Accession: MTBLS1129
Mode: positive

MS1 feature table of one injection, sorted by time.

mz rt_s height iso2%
279.096 4 6.8e3 -
220.026 5 6.4e3 -
126.994 5 3.8e3 -
274.965 5 3.7e3 -
231.910 6 5.2e3 -
279.096 7 7.9e3 -
241.979 7 3.5e3 -
255.010 8 4.0e3 -
279.092 8 7.4e3 -
232.930 9 6.6e3 -
218.977 11 4.6e3 -
231.907 13 5.4e3 -
218.974 13 4.4e3 -
220.023 16 6.7e3 -
279.096 16 6.7e3 -
295.122 16 4.4e3 -
146.976 16 3.4e3 -
203.223 17 1.5e4 -
185.023 17 6.8e3 -
230.889 17 3.9e3 -
146.164 17 1.0e4 -
129.138 17 9.3e3 -
187.056 18 1.8e4 17
285.089 18 1.6e4 -
145.007 18 6.7e3 -
274.968 18 6.4e3 -
126.997 18 6.3e3 -
171.101 18 6.0e3 -
256.954 18 4.2e3 -
206.620 18 4.1e3 -
186.035 18 3.7e3 -
257.979 18 1.9e4 -
82.013 18 1.5e4 -
169.045 18 1.3e4 -
255.942 18 1.2e4 -
198.940 18 1.1e4 -
146.029 18 9.9e3 -
323.093 18 8.8e3 -
301.037 18 8.1e3 -
199.611 18 7.2e3 -
168.566 18 6.6e3 -
168.025 18 6.1e3 -
216.950 18 5.2e3 -
341.104 18 5.0e3 -
125.036 18 4.7e3 -
159.559 18 3.9e3 -
73.531 18 3.8e3 -
239.966 19 1.4e4 -
276.157 19 6.6e3 -
300.075 19 3.7e3 -
174.134 19 3.7e3 -
109.074 19 3.4e3 -
126.100 19 3.4e3 -
295.808 19 3.3e3 -
84.080 19 1.4e4 -
185.113 19 5.7e3 -
487.217 19 5.5e3 -
350.892 19 3.1e3 -
404.997 19 1.6e4 -
424.898 19 1.3e4 -
169.094 19 1.2e4 -
540.975 19 8.2e3 -
524.999 19 8.1e3 -
420.974 19 6.8e3 -
356.909 19 6.0e3 -
472.985 19 5.0e3 -
531.184 19 3.2e3 -
440.871 20 1.5e4 -
200.041 20 1.4e4 -
494.979 20 1.4e4 -
531.019 20 1.1e4 -
456.846 20 1.1e4 -
508.863 20 9.2e3 -
614.980 20 8.9e3 -
524.837 20 7.9e3 -
630.956 20 7.7e3 -
644.838 20 7.4e3 -
592.823 20 7.4e3 -
576.852 20 7.3e3 -
660.812 20 7.3e3 -
702.871 20 6.9e3 -
90.976 20 6.8e3 -
682.966 20 6.1e3 -
728.800 20 6.1e3 -
712.827 20 5.9e3 -
628.863 20 4.9e3 -
322.871 20 4.0e3 -
556.951 20 3.9e3 -
177.060 20 3.6e3 -
388.857 20 3.3e3 -
786.833 20 1.7e4 -
954.756 20 1.6e4 -
124.922 20 1.5e4 -
310.914 20 1.5e4 -
938.784 20 1.2e4 -
371.035 20 1.2e4 -
566.894 20 1.2e4 -
498.904 20 1.2e4 -
244.923 20 1.1e4 -
548.829 20 1.1e4 -
496.813 20 1.0e4 -
616.815 20 9.8e3 -
336.846 20 9.7e3 -
532.854 20 8.4e3 -
634.884 20 7.3e3 -
820.778 20 6.5e3 -
188.175 20 6.2e3 -
836.750 20 5.8e3 -
355.060 20 5.3e3 -
904.742 20 5.2e3 -
922.809 20 5.2e3 -
351.990 20 5.1e3 -
646.929 20 4.3e3 -
189.160 20 4.0e3 -
367.966 20 3.7e3 -
276.872 20 1.8e4 -
387.008 20 1.1e4 -
231.988 20 8.1e3 -
197.101 21 8.5e3 -
213.075 21 8.1e3 -
203.933 21 6.0e3 -
179.089 21 4.6e3 -
212.852 21 3.4e3 -
180.904 21 1.1e4 -
196.877 21 9.1e3 -
164.928 21 8.7e3 -
178.058 21 4.4e3 -
245.955 21 4.4e3 -
152.031 21 1.9e4 -
151.048 21 1.9e4 -
110.070 21 1.4e4 -
304.163 21 1.2e4 -
433.215 21 1.0e4 -
305.000 21 9.2e3 -
280.095 21 8.2e3 -
380.704 21 8.1e3 -
354.995 21 6.2e3 -
564.276 21 6.1e3 -
189.136 21 5.1e3 -
361.001 21 5.1e3 -
339.023 21 4.6e3 -
428.274 21 3.4e3 -
155.042 21 3.4e3 -
398.035 21 3.3e3 -
418.233 22 1.5e4 -
192.024 22 1.4e4 -
205.068 22 1.3e4 -
241.032 22 1.2e4 -
298.995 22 9.3e3 -
320.977 22 7.8e3 -
760.402 22 7.3e3 -
159.077 22 7.2e3 -
430.012 22 6.4e3 -
311.018 22 6.3e3 -
376.977 22 5.9e3 -
207.998 22 5.5e3 -
290.150 22 5.5e3 -
361.185 22 5.0e3 -
425.880 22 4.3e3 -
420.018 22 4.2e3 -
290.966 22 4.0e3 -
349.940 22 3.9e3 -
253.007 22 1.3e4 -
518.273 22 1.3e4 -
489.120 22 1.2e4 -
102.054 22 8.5e3 -
511.098 22 8.0e3 -
485.297 22 6.1e3 -
306.062 22 4.9e3 -
195.004 22 3.7e3 -
284.081 22 9.3e3 -
357.250 22 4.5e3 -
113.000 22 4.1e3 -
129.065 22 1.2e4 -
154.059 22 5.6e3 -
663.095 22 4.1e3 -
487.033 23 1.3e4 -
471.062 23 1.2e4 -
287.246 23 7.4e3 -
647.120 23 5.5e3 -
641.104 23 4.9e3 -
527.399 23 3.6e3 -
503.007 23 3.3e3 -
332.097 23 3.1e3 -
493.043 23 3.1e3 -
298.053 23 1.5e4 -
369.252 23 8.9e3 -
809.173 23 4.0e3 -
509.014 23 3.7e3 -
198.019 23 3.4e3 -
461.273 23 1.2e4 -
345.216 23 9.8e3 -
353.093 23 9.4e3 -
851.269 23 8.7e3 -
346.041 23 8.2e3 -
486.283 23 6.7e3 -
360.227 23 6.1e3 -
517.269 23 5.3e3 -
385.171 23 5.2e3 -
430.240 23 4.5e3 -
